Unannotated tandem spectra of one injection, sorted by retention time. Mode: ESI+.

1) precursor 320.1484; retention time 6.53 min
mzs = [95.0841, 107.0479, 129.0698, 129.1013, 130.1042, 131.0484, 132.0515, 145.0638, 148.0746, 149.0591, 173.0595, 179.1178, 208.0967, 257.1973]
intensities = [8, 12, 5, 48, 5, 100, 11, 29, 7, 7, 10, 5, 5, 6]

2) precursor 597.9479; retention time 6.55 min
mzs = [116.0700, 129.1013, 213.1226, 320.1509, 434.8348, 435.8411, 436.3429, 441.8417, 442.3419, 560.9304, 566.9295, 574.9439, 575.4475, 597.9482]
intensities = [35, 31, 31, 28, 49, 39, 25, 39, 47, 30, 22, 38, 30, 100]

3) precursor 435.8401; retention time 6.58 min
mzs = [101.1056, 129.1015, 130.0851, 147.1123, 257.1972, 275.2082, 312.2900, 374.2894, 378.2887, 385.2920, 403.3027, 426.8366, 427.3362, 435.8413]
intensities = [3, 31, 5, 8, 11, 8, 7, 6, 3, 5, 4, 20, 10, 100]

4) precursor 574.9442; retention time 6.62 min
mzs = [116.0689, 129.1019, 227.1744, 238.1403, 320.1486, 360.1424, 361.1436, 428.8340, 432.8337, 435.8414, 436.3431, 441.8406, 442.3432, 574.9417]
intensities = [20, 23, 19, 35, 20, 53, 25, 32, 19, 44, 19, 100, 58, 51]

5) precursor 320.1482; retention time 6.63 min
mzs = [95.0836, 96.0792, 107.0473, 129.0693, 129.1013, 130.0857, 131.0482, 132.0522, 145.0645, 148.0739, 156.1009, 173.0600, 257.1976]
intensities = [9, 6, 10, 9, 59, 5, 100, 9, 17, 5, 7, 10, 7]

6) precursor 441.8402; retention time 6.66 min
mzs = [129.1012, 130.0854, 147.1121, 257.1968, 275.2075, 322.7451, 324.2897, 378.2903, 385.2915, 403.3019, 432.8357, 433.3362, 433.8363, 441.8411]
intensities = [18, 2, 4, 7, 5, 3, 5, 3, 2, 3, 14, 8, 2, 100]

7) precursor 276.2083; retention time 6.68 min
mzs = [95.0838, 105.0685, 123.1158, 129.1011, 130.0855, 147.1128, 215.8333, 222.1600, 228.1019, 257.1974, 266.2021, 266.7048, 270.2058, 276.2092]
intensities = [26, 7, 9, 100, 12, 12, 6, 6, 12, 25, 27, 9, 22, 17]

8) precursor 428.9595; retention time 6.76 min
mzs = [129.1011, 174.0545, 324.2904, 386.9513, 387.2850, 408.2939, 408.9607, 410.2951, 411.2994, 414.2964, 414.9656, 415.2988, 427.3063, 428.9602]
intensities = [11, 15, 4, 5, 4, 10, 5, 11, 5, 100, 31, 10, 5, 40]

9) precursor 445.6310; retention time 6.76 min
mzs = [129.1010, 201.1235, 245.1849, 355.9041, 424.9650, 425.2975, 426.9654, 428.9642, 430.2995, 430.9691, 431.3029, 431.9730, 434.9691, 435.3038]
intensities = [9, 6, 12, 6, 13, 12, 8, 7, 7, 100, 75, 12, 50, 32]

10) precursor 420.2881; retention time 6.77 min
mzs = [129.1016, 149.0225, 378.2858, 378.9604, 399.9557, 404.2877, 405.9597, 406.2952, 409.9599, 410.2959, 416.9780, 417.2959, 418.3012, 420.2916]
intensities = [69, 21, 20, 28, 24, 20, 100, 46, 86, 66, 25, 31, 20, 74]

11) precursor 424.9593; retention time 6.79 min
mzs = [129.1016, 174.0545, 324.2888, 386.9495, 387.2853, 408.2957, 409.9602, 410.2944, 411.3023, 414.2972, 414.9653, 422.9695, 423.3016, 424.9597]
intensities = [19, 8, 8, 10, 9, 10, 37, 26, 9, 100, 24, 8, 7, 13]

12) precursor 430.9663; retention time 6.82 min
mzs = [116.0695, 129.1010, 174.0552, 414.2958, 414.9669, 415.3011, 415.9668, 420.3049, 426.9751, 427.3099, 428.3082, 428.9595, 429.2936, 430.9684]
intensities = [35, 68, 48, 100, 78, 32, 32, 22, 35, 33, 26, 58, 49, 22]

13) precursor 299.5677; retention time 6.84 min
mzs = [95.0839, 101.1058, 109.0999, 129.1013, 130.0853, 130.1043, 147.1123, 240.1706, 257.1971, 258.1880, 266.2027, 266.7047, 275.2075]
intensities = [13, 8, 7, 100, 14, 7, 16, 6, 26, 5, 19, 5, 18]

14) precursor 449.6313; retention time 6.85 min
mzs = [129.1014, 257.1979, 322.7439, 338.3054, 428.9673, 429.2979, 431.3011, 434.9695, 435.3035, 435.9736, 439.3046, 439.8439, 440.3440, 445.9692]
intensities = [33, 10, 9, 9, 9, 8, 9, 100, 86, 12, 10, 50, 25, 9]

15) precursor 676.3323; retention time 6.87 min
mzs = [116.0693, 129.1012, 213.1236, 217.1321, 263.1390, 264.1411, 315.1375, 326.2441, 350.2059, 400.1866, 442.8506, 612.3397, 651.9461, 676.3336]
intensities = [12, 39, 27, 13, 100, 20, 14, 19, 13, 38, 22, 20, 13, 18]

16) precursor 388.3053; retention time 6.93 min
mzs = [129.1015, 188.1431, 245.1640, 257.1980, 273.1601, 277.1544, 278.1577, 294.8939, 376.7794, 382.3020, 382.9662, 385.2921, 385.7941, 388.3058]
intensities = [16, 31, 12, 3, 19, 48, 6, 4, 4, 10, 4, 19, 10, 100]

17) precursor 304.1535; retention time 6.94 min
mzs = [95.0847, 96.0790, 101.1063, 105.0686, 115.0527, 128.0615, 129.0690, 129.1013, 130.0714, 132.0803, 133.0637, 157.0637, 192.1029, 257.1967]
intensities = [7, 7, 5, 6, 17, 12, 100, 45, 12, 12, 30, 11, 8, 7]

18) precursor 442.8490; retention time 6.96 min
mzs = [116.0685, 129.1013, 154.0851, 173.1284, 201.1228, 245.1859, 257.1976, 314.2055, 324.2891, 385.2897, 425.2958, 431.3082, 441.2983, 442.8481]
intensities = [14, 100, 16, 39, 28, 48, 17, 15, 15, 18, 18, 13, 20, 71]

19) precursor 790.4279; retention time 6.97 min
mzs = [144.0632, 175.0864, 183.0554, 245.1821, 286.1182, 296.1227, 314.1338, 328.1273, 343.1397, 346.1380, 429.1761, 447.1880, 528.2437, 546.2527]
intensities = [23, 40, 58, 17, 31, 29, 18, 36, 27, 18, 100, 31, 53, 21]

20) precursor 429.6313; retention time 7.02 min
mzs = [129.1012, 174.0545, 386.9500, 387.2822, 408.9632, 409.2983, 414.2966, 414.9688, 415.3035, 415.9716, 418.9706, 419.3028, 426.9687, 427.3016]
intensities = [25, 11, 15, 10, 20, 18, 53, 100, 72, 12, 15, 10, 14, 11]

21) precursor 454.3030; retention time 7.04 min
mzs = [129.1015, 231.1714, 429.9717, 430.3032, 435.9753, 436.3097, 436.9791, 439.9756, 440.3091, 440.9773, 450.3042, 450.9717, 451.3097, 454.3056]
intensities = [13, 4, 11, 11, 100, 48, 5, 41, 22, 5, 14, 10, 5, 13]

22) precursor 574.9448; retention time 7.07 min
mzs = [116.0694, 129.1006, 144.0434, 202.0857, 213.1222, 315.1693, 333.1811, 354.1471, 432.2527, 474.2457, 527.2435, 570.2934, 571.2995, 572.3034]
intensities = [42, 31, 11, 11, 17, 47, 25, 11, 17, 13, 27, 27, 100, 22]

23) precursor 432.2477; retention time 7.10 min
mzs = [95.0838, 109.0994, 116.0697, 129.1013, 130.0644, 130.1040, 144.0429, 195.1484, 202.0862, 205.1341, 220.0967, 257.1973, 315.1701, 404.2808]
intensities = [11, 7, 7, 100, 7, 10, 11, 7, 45, 7, 12, 14, 36, 6]

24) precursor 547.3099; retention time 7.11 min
mzs = [116.0694, 185.1645, 192.1017, 202.0862, 215.1389, 220.0965, 315.1698, 316.1732, 333.1804, 334.1838, 432.2489]
intensities = [13, 5, 5, 22, 4, 8, 100, 17, 50, 9, 21]

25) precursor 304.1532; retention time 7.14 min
mzs = [95.0845, 115.0532, 128.0615, 129.0689, 129.1013, 130.0661, 132.0802, 133.0638, 157.0648, 192.1008, 257.1972]
intensities = [7, 18, 14, 100, 22, 21, 9, 29, 12, 5, 5]

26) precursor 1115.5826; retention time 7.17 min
mzs = [315.1704, 413.1858, 512.2515, 530.2586, 569.2954, 570.2963, 611.3112, 629.3333, 710.3069, 710.3394, 754.3399, 755.3400, 783.4006, 798.3705]
intensities = [24, 56, 100, 48, 79, 33, 23, 32, 30, 25, 74, 23, 34, 28]

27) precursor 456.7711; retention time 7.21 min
mzs = [114.0894, 129.1016, 142.0852, 185.1644, 213.1595, 245.1847, 246.0743, 257.1975, 276.1161, 326.2433, 327.2457, 375.1481, 430.2273, 456.7733]
intensities = [27, 54, 51, 37, 55, 26, 13, 14, 15, 100, 13, 18, 15, 23]

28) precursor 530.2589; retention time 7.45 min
mzs = [116.0690, 129.1005, 130.0641, 159.0908, 202.0865, 203.0900, 253.0963, 270.1223, 296.1216, 315.1700, 316.1741, 413.1820, 414.1855, 414.2388]
intensities = [8, 14, 50, 33, 31, 9, 8, 9, 11, 100, 19, 23, 7, 10]

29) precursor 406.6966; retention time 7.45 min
mzs = [130.0640, 154.0856, 284.1166, 293.1205, 327.1525, 327.6512, 328.1418, 341.1481, 350.1552, 350.6570, 384.6833, 385.1846, 397.6917, 406.6968]
intensities = [10, 3, 4, 3, 6, 3, 6, 7, 27, 11, 9, 4, 9, 100]

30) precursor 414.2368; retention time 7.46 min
mzs = [130.0641, 131.0673, 132.1008, 170.0599, 184.1692, 304.1200, 313.1262, 326.1315, 335.1385, 336.1392, 370.6569, 371.1576, 391.6792, 405.6758]
intensities = [100, 11, 10, 10, 13, 9, 27, 9, 74, 21, 20, 12, 21, 11]

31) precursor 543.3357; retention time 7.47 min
mzs = [129.1009, 130.0635, 159.0912, 227.1765, 245.1861, 246.0724, 255.1706, 271.1649, 296.1206, 299.1589, 312.1332, 413.1831, 451.3176, 512.2510]
intensities = [70, 88, 99, 43, 55, 33, 30, 35, 30, 30, 35, 100, 26, 33]

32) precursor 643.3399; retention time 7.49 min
mzs = [129.1012, 130.0638, 131.0676, 159.0912, 187.0869, 270.1215, 296.1236, 312.1344, 413.1821, 414.1842, 431.1943, 447.8388, 512.2504, 530.2622]
intensities = [39, 54, 12, 100, 15, 21, 45, 20, 91, 16, 35, 13, 44, 14]

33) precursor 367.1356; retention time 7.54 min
mzs = [95.0839, 101.1052, 109.0241, 129.1013, 130.0842, 195.0621, 196.0668, 205.1311, 257.1974, 281.0993, 282.1011, 367.1364]
intensities = [4, 2, 2, 17, 3, 34, 3, 2, 2, 44, 5, 100]

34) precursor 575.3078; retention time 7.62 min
mzs = [155.1174, 167.1180, 204.0692, 211.1073, 211.1442, 239.1388, 245.1851, 255.1339, 259.1476, 283.1285, 287.1056, 303.1373, 331.1320, 352.2222]
intensities = [28, 30, 32, 18, 89, 84, 100, 29, 19, 27, 19, 46, 33, 17]

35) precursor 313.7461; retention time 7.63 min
mzs = [95.0837, 101.1042, 105.0316, 111.0900, 112.0739, 127.0869, 129.1016, 130.0844, 143.0610, 147.1128, 193.0966, 264.1699, 275.0465, 293.1300]
intensities = [11, 13, 9, 8, 10, 8, 100, 8, 9, 17, 13, 25, 17, 9]

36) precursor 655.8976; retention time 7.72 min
mzs = [116.0697, 187.1079, 225.1229, 243.1342, 298.1741, 314.2062, 329.1817, 330.1863, 342.2022, 343.2053, 428.2504, 455.2861, 568.3711, 642.3820]
intensities = [12, 30, 52, 31, 11, 32, 78, 13, 100, 19, 26, 78, 21, 11]

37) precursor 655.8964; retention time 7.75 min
mzs = [143.1162, 187.1073, 225.1236, 243.1339, 314.2070, 329.1822, 342.2024, 343.2068, 428.2516, 455.2845, 456.2869, 541.3350, 568.3710, 642.3812]
intensities = [12, 31, 36, 43, 32, 74, 100, 21, 21, 61, 22, 13, 14, 13]

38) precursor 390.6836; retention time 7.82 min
mzs = [95.0847, 109.1002, 123.1146, 129.1010, 130.0638, 132.1009, 144.0437, 149.0216, 317.2495, 334.1392, 335.2581, 336.2592, 388.2936, 390.6833]
intensities = [14, 14, 16, 80, 65, 21, 27, 48, 30, 26, 30, 20, 12, 100]

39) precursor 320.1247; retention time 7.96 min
mzs = [95.0835, 103.0517, 120.0804, 129.1013, 130.0651, 130.9998, 131.0543, 143.0583, 144.0799, 156.0811, 173.1055, 252.1206, 275.2042, 320.1245]
intensities = [21, 25, 78, 100, 27, 18, 19, 21, 34, 16, 18, 16, 16, 52]

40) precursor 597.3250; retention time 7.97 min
mzs = [129.1014, 185.1653, 192.1009, 202.0865, 213.1592, 220.0967, 265.1516, 309.1213, 310.1241, 315.1698, 316.1738, 333.1809, 334.1835, 432.2478]
intensities = [7, 14, 7, 21, 14, 9, 10, 39, 11, 100, 19, 44, 13, 24]

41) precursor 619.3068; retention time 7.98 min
mzs = [116.0676, 129.1010, 217.1344, 253.1525, 263.1380, 264.1426, 320.1256, 321.1285, 373.1731, 426.2358, 472.2423, 473.2450, 615.4908, 619.3077]
intensities = [10, 14, 8, 7, 50, 27, 100, 24, 18, 8, 32, 8, 9, 78]

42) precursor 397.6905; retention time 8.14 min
mzs = [129.1005, 130.0639, 131.0677, 159.0904, 170.0601, 181.0281, 275.1093, 284.1172, 318.1458, 332.1447, 341.1482, 341.6512, 349.1173, 397.6921]
intensities = [8, 100, 15, 6, 8, 11, 6, 10, 17, 10, 40, 18, 11, 48]

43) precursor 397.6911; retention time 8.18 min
mzs = [130.0641, 262.1024, 275.1087, 284.1165, 296.1348, 318.1470, 319.1364, 327.1519, 341.1499, 341.6508, 375.6772, 388.6855, 389.1909, 397.6919]
intensities = [12, 2, 3, 5, 2, 7, 3, 3, 27, 9, 6, 4, 2, 100]

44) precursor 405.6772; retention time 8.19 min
mzs = [129.1022, 130.0647, 131.0672, 132.1014, 143.0810, 170.0607, 304.1184, 326.1333, 327.1360, 365.0904, 382.6744, 383.6642, 384.6671, 405.6785]
intensities = [13, 89, 12, 30, 18, 22, 42, 84, 16, 11, 23, 14, 12, 100]

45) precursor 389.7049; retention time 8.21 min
mzs = [95.0838, 110.0933, 129.1011, 130.0649, 131.0678, 132.0811, 144.0427, 149.0212, 159.0922, 275.2094, 279.1453, 309.1440, 309.2093, 310.1565]
intensities = [10, 8, 30, 100, 10, 8, 29, 30, 34, 9, 13, 8, 9, 20]

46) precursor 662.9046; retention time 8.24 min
mzs = [129.1016, 187.1079, 239.1397, 328.2225, 329.1817, 330.1847, 356.2177, 370.2332, 428.2507, 469.3015, 470.3029, 483.3160, 582.3860, 642.3802]
intensities = [30, 46, 18, 37, 99, 17, 100, 35, 34, 58, 16, 23, 22, 24]

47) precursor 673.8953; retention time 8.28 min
mzs = [182.1181, 187.1074, 253.1541, 258.1442, 271.1655, 328.2246, 329.1810, 342.2393, 356.2158, 370.2330, 371.2366, 428.2517, 483.3173, 673.8947]
intensities = [17, 54, 44, 16, 21, 17, 100, 25, 34, 75, 18, 25, 38, 52]

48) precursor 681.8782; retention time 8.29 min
mzs = [129.1010, 182.1185, 187.1072, 200.1270, 253.1545, 267.1717, 271.1660, 329.1838, 370.2347, 483.3196, 650.8626, 659.8764, 662.8809, 681.8832]
intensities = [11, 10, 26, 9, 24, 9, 9, 9, 18, 7, 9, 10, 11, 100]

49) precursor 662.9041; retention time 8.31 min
mzs = [129.1009, 187.1075, 239.1397, 328.2232, 329.1821, 330.1865, 342.2389, 356.2182, 370.2336, 428.2506, 469.3022, 483.3185, 582.3878, 642.3818]
intensities = [22, 38, 14, 22, 100, 15, 20, 63, 43, 21, 38, 38, 21, 18]

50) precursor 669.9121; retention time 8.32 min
mzs = [187.1076, 253.1548, 267.1697, 271.1655, 329.1820, 330.1848, 342.2382, 370.2336, 371.2353, 384.2498, 428.2503, 483.3179, 484.3210, 596.4019]
intensities = [45, 65, 15, 34, 100, 15, 28, 95, 19, 20, 29, 52, 16, 21]

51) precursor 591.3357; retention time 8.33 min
mzs = [112.1106, 155.1165, 174.0902, 176.1064, 220.0958, 245.1859, 275.1391, 275.1750, 303.1704, 319.1653, 320.1690, 347.1609, 348.1642, 460.2428]
intensities = [9, 27, 11, 17, 52, 55, 10, 52, 37, 100, 13, 58, 10, 11]

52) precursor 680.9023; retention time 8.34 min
mzs = [143.1176, 172.1333, 187.1076, 200.1284, 253.1553, 271.1638, 329.1818, 342.2378, 351.1646, 370.2346, 384.2506, 483.3163, 581.3471, 680.9030]
intensities = [21, 17, 69, 18, 91, 42, 33, 24, 38, 67, 17, 38, 28, 100]

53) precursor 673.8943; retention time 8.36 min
mzs = [143.1171, 182.1172, 187.1080, 253.1547, 267.1697, 271.1652, 298.1758, 329.1821, 330.1853, 342.2386, 370.2337, 384.2502, 428.2510, 483.3174]
intensities = [26, 32, 81, 95, 30, 46, 20, 100, 18, 23, 67, 21, 21, 22]

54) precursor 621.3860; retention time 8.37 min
mzs = [143.1160, 161.0913, 185.0935, 196.1319, 232.1292, 253.1554, 267.1699, 271.1620, 284.1972, 285.1797, 298.1736, 331.1952, 384.2494, 497.3329]
intensities = [18, 32, 20, 33, 100, 37, 47, 18, 24, 23, 17, 24, 35, 21]

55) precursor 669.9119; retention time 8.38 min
mzs = [187.1073, 253.1544, 267.1706, 271.1651, 285.1814, 329.1822, 342.2375, 370.2337, 384.2488, 428.2504, 483.3170, 497.3326, 596.4006, 642.3803]
intensities = [51, 49, 38, 34, 24, 100, 23, 79, 57, 29, 47, 32, 24, 18]

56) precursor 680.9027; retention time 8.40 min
mzs = [187.1079, 253.1550, 267.1697, 271.1638, 285.1805, 329.1838, 342.2380, 351.1640, 370.2339, 384.2501, 497.3351, 615.8588, 659.8832, 680.9053]
intensities = [53, 27, 33, 24, 19, 28, 14, 31, 31, 37, 20, 15, 12, 100]

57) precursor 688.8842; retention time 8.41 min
mzs = [263.1353, 267.1726, 625.8500, 627.3525, 666.8705, 669.8759, 669.9635, 673.3870, 675.0041, 679.8837, 680.8864, 684.8870, 685.3935, 688.8893]
intensities = [3, 2, 3, 4, 2, 2, 3, 2, 3, 3, 2, 4, 5, 100]

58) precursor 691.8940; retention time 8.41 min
mzs = [609.7937, 639.8569, 667.3734, 674.3562, 688.8885, 689.3926, 689.8914, 689.9504, 690.3926, 691.8978]
intensities = [4, 4, 6, 6, 100, 73, 38, 4, 12, 89]

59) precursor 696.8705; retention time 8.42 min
mzs = [267.1731, 384.2479, 412.2149, 585.8206, 592.9381, 674.8681, 677.8688, 689.3709, 691.8976, 692.3975, 692.9038, 693.4031, 693.8989, 696.8765]
intensities = [17, 15, 12, 12, 15, 13, 13, 14, 22, 51, 57, 35, 13, 100]

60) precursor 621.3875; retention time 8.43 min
mzs = [129.1002, 143.0827, 161.0915, 187.1438, 196.1336, 214.1439, 232.1286, 253.1540, 271.1670, 298.1765, 315.2058, 331.1983, 342.2393, 370.2338]
intensities = [100, 26, 30, 31, 30, 39, 93, 60, 24, 27, 39, 42, 35, 58]

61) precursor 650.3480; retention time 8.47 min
mzs = [261.1588, 263.1395, 285.1203, 360.2239, 406.2312, 407.2330, 497.2721, 503.2832, 504.2860, 505.2938, 650.3511]
intensities = [2, 2, 1, 5, 5, 2, 1, 26, 7, 1, 100]

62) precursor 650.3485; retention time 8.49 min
mzs = [261.1563, 263.1393, 264.1420, 360.2251, 406.2312, 503.2841, 504.2859, 505.2879, 650.3508]
intensities = [2, 2, 1, 5, 4, 25, 6, 1, 100]

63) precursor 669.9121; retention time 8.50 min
mzs = [129.1011, 187.1074, 253.1549, 271.1649, 329.1819, 330.1852, 342.2380, 370.2332, 371.2359, 428.2500, 483.3175, 484.3206, 596.4005, 642.3804]
intensities = [25, 42, 22, 15, 92, 15, 37, 100, 23, 26, 61, 18, 19, 20]

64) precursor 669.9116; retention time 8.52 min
mzs = [129.1014, 187.1072, 214.1437, 253.1546, 329.1817, 330.1847, 342.2383, 370.2331, 371.2363, 428.2499, 483.3170, 484.3194, 596.4008, 642.3810]
intensities = [21, 36, 14, 23, 89, 14, 34, 100, 19, 24, 63, 17, 20, 21]

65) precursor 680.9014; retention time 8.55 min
mzs = [129.1019, 186.1481, 187.1075, 214.1432, 253.1546, 329.1814, 342.2376, 351.1624, 370.2331, 384.2495, 483.3157, 574.3394, 574.8379, 680.9037]
intensities = [20, 18, 67, 23, 30, 44, 31, 31, 75, 21, 44, 20, 16, 100]

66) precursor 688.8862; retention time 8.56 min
mzs = [187.1066, 267.1702, 285.1829, 370.2318, 384.2501, 582.3229, 626.8505, 666.8745, 667.3785, 669.8878, 679.8812, 681.8965, 682.8954, 688.8892]
intensities = [4, 4, 2, 3, 3, 2, 2, 4, 2, 2, 2, 2, 2, 100]

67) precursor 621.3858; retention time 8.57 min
mzs = [129.1014, 143.0804, 161.0910, 214.1436, 232.1295, 253.1532, 331.1977, 342.2381, 370.2330, 371.2372, 483.3169, 484.3207, 545.3287, 596.3989]
intensities = [25, 16, 13, 24, 100, 26, 27, 34, 83, 23, 45, 15, 19, 14]

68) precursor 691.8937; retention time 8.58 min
mzs = [187.1075, 196.1335, 267.1701, 285.1824, 329.1816, 351.1645, 384.2491, 497.3310, 687.9096, 688.4124, 688.8906, 689.3903, 689.8924, 691.8972]
intensities = [11, 4, 11, 5, 4, 4, 8, 4, 9, 9, 86, 62, 30, 100]

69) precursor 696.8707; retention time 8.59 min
mzs = [187.1075, 196.1328, 267.1702, 329.1818, 370.2310, 652.3431, 673.8787, 674.3575, 674.8651, 691.8987, 692.3994, 692.8995, 693.4001, 693.9061]
intensities = [14, 12, 16, 15, 19, 11, 12, 22, 11, 13, 97, 100, 29, 13]

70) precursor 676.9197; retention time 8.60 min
mzs = [187.1076, 267.1701, 285.1808, 329.1818, 330.1850, 356.2537, 384.2488, 385.2516, 428.2502, 497.3326, 498.3358, 570.3561, 610.4167, 642.3807]
intensities = [37, 65, 37, 81, 13, 27, 100, 18, 22, 59, 14, 11, 19, 15]

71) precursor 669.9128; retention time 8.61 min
mzs = [129.1009, 187.1073, 214.1443, 253.1541, 329.1817, 342.2383, 370.2332, 371.2364, 428.2494, 483.3175, 484.3201, 563.3484, 596.4005, 642.3804]
intensities = [22, 39, 15, 21, 87, 41, 100, 24, 20, 68, 18, 17, 19, 23]

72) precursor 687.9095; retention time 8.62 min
mzs = [187.1075, 214.1440, 267.1702, 268.1737, 285.1808, 329.1813, 351.1637, 356.2544, 384.2489, 385.2520, 497.3333, 581.3464, 581.8496, 687.9109]
intensities = [72, 19, 73, 13, 35, 28, 26, 21, 77, 20, 42, 22, 14, 100]

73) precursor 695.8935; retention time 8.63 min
mzs = [267.1692, 285.1812, 384.2503, 664.8749, 673.8859, 674.3860, 686.8909, 687.3926, 688.9059, 689.4041, 691.8973, 692.3986, 692.8962, 695.8966]
intensities = [2, 2, 2, 1, 2, 2, 3, 2, 1, 2, 7, 5, 2, 100]

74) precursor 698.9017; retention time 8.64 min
mzs = [267.1699, 695.8967, 696.3985, 696.8988, 697.3993, 698.9056]
intensities = [5, 100, 75, 36, 12, 99]

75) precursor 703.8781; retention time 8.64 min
mzs = [187.1076, 196.1327, 267.1701, 285.1809, 329.1828, 384.2497, 681.3645, 681.8655, 698.9055, 699.4075, 699.9071, 700.4097, 700.9145, 703.8828]
intensities = [8, 5, 24, 8, 6, 12, 6, 9, 8, 52, 47, 15, 5, 100]

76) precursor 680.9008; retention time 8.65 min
mzs = [143.1171, 187.1075, 267.1701, 285.1808, 329.1819, 330.1852, 356.2540, 384.2489, 385.2520, 428.2503, 497.3323, 498.3358, 610.4164, 642.3811]
intensities = [13, 39, 65, 40, 84, 14, 27, 100, 20, 20, 60, 16, 16, 15]

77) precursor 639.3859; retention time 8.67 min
mzs = [95.0839, 129.1012, 143.0816, 143.1145, 161.0938, 186.1483, 196.1341, 214.1468, 232.1276, 253.1526, 258.1431, 267.1705, 285.1804, 384.2499]
intensities = [48, 40, 48, 39, 48, 33, 70, 33, 100, 30, 88, 90, 74, 74]

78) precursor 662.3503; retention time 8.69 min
mzs = [202.0859, 217.1332, 263.1387, 264.1419, 273.1597, 301.1545, 362.2071, 400.2227, 464.2177, 563.2862, 634.3582, 662.3530]
intensities = [6, 10, 100, 14, 9, 18, 9, 5, 11, 6, 4, 15]

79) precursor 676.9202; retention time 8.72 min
mzs = [187.1077, 263.1394, 267.1702, 285.1814, 301.1532, 329.1810, 356.2545, 384.2489, 428.2502, 464.2183, 497.3333, 498.3359, 662.3532, 663.3559]
intensities = [39, 73, 50, 36, 24, 70, 25, 100, 17, 16, 48, 16, 63, 25]

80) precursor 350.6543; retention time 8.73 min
mzs = [103.0527, 120.0795, 121.0830, 195.1068, 200.0703, 215.0970, 241.1075, 243.1259, 254.1172, 263.1241, 277.1219, 327.6560, 343.6566, 350.6541]
intensities = [11, 38, 6, 5, 11, 6, 5, 6, 8, 11, 10, 5, 6, 100]

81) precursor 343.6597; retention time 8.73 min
mzs = [101.0578, 107.0483, 119.0723, 147.0790, 149.0587, 154.0636, 156.0824, 159.0798, 163.1114, 164.1152, 267.1227, 268.1275, 323.1858, 326.2675]
intensities = [10, 100, 7, 12, 69, 12, 7, 11, 100, 7, 38, 10, 13, 7]

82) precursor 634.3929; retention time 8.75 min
mzs = [114.0531, 116.0702, 129.1014, 187.1072, 196.1340, 215.1393, 253.1540, 258.1454, 270.1792, 298.1737, 342.2390, 357.2146, 370.2339, 483.3200]
intensities = [22, 27, 56, 16, 21, 26, 40, 100, 15, 25, 42, 22, 59, 19]

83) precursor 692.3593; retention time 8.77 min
mzs = [197.1265, 217.1331, 218.0810, 263.1385, 264.1422, 303.1700, 331.1652, 349.1760, 362.2071, 430.2331, 480.2115, 593.2952, 664.3704, 692.3654]
intensities = [5, 9, 9, 100, 11, 5, 15, 4, 11, 9, 12, 5, 5, 17]

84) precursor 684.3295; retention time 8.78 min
mzs = [187.1078, 196.1335, 201.1235, 281.1849, 299.1972, 329.1823, 398.2647, 408.2262, 465.2479, 509.2726, 510.2779, 537.2684, 538.2711, 684.3354]
intensities = [2, 2, 1, 3, 2, 3, 3, 1, 2, 9, 2, 19, 6, 100]

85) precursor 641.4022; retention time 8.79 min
mzs = [143.1177, 196.1324, 258.1451, 259.1476, 267.1700, 285.1809, 356.2537, 357.2117, 384.2497, 497.3330, 498.3361, 571.3444, 610.4146, 641.4051]
intensities = [16, 15, 91, 15, 72, 50, 39, 28, 100, 44, 19, 17, 17, 17]

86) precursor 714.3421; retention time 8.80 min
mzs = [99.0948, 187.1059, 263.1399, 281.1886, 433.2412, 434.1131, 567.2803, 568.2759, 569.2719, 580.3137, 647.8455, 649.8113, 711.4202, 714.3462]
intensities = [5, 6, 6, 6, 4, 4, 15, 4, 5, 4, 4, 4, 5, 100]

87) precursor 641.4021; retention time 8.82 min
mzs = [143.1161, 196.1326, 214.1438, 258.1448, 267.1699, 285.1811, 356.2551, 357.2130, 384.2476, 385.2509, 497.3339, 534.8355, 571.3469, 637.5489]
intensities = [17, 16, 16, 100, 87, 43, 24, 27, 99, 17, 50, 19, 21, 22]

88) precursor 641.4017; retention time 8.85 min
mzs = [116.0695, 143.0810, 143.1175, 258.1445, 263.1394, 267.1694, 285.1824, 356.2536, 357.2127, 384.2492, 497.3326, 498.3362, 534.8370, 637.5498]
intensities = [20, 15, 16, 76, 40, 54, 21, 25, 15, 100, 46, 14, 16, 19]

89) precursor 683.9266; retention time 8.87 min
mzs = [196.1324, 201.1229, 267.1701, 285.1815, 329.1820, 343.1976, 356.2542, 384.2484, 385.2527, 442.2648, 497.3322, 498.3346, 610.4146, 683.9291]
intensities = [12, 39, 74, 45, 14, 71, 36, 100, 17, 25, 61, 21, 18, 13]

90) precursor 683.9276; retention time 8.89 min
mzs = [143.1167, 201.1230, 267.1698, 268.1737, 285.1807, 343.1976, 344.2007, 356.2544, 384.2489, 385.2534, 442.2651, 497.3321, 498.3352, 610.4173]
intensities = [14, 47, 62, 14, 40, 72, 15, 29, 100, 21, 15, 71, 15, 23]

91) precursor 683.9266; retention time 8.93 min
mzs = [201.1226, 267.1696, 285.1799, 343.1972, 356.2549, 384.2484, 385.2520, 442.2663, 497.3313, 498.3339, 577.3602, 610.4172, 656.3939, 683.9299]
intensities = [41, 69, 48, 82, 29, 100, 21, 25, 58, 18, 17, 19, 20, 19]

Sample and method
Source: Photorhabdus or Xenorhabdus
Mass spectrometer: impact
Preparation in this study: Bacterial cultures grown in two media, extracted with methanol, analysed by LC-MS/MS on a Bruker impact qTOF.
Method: Bruker impact qTOF LC-MS/MS
Material: bacterial culture extract
Extract: methanol
Study: PhotoXeno Thai screen
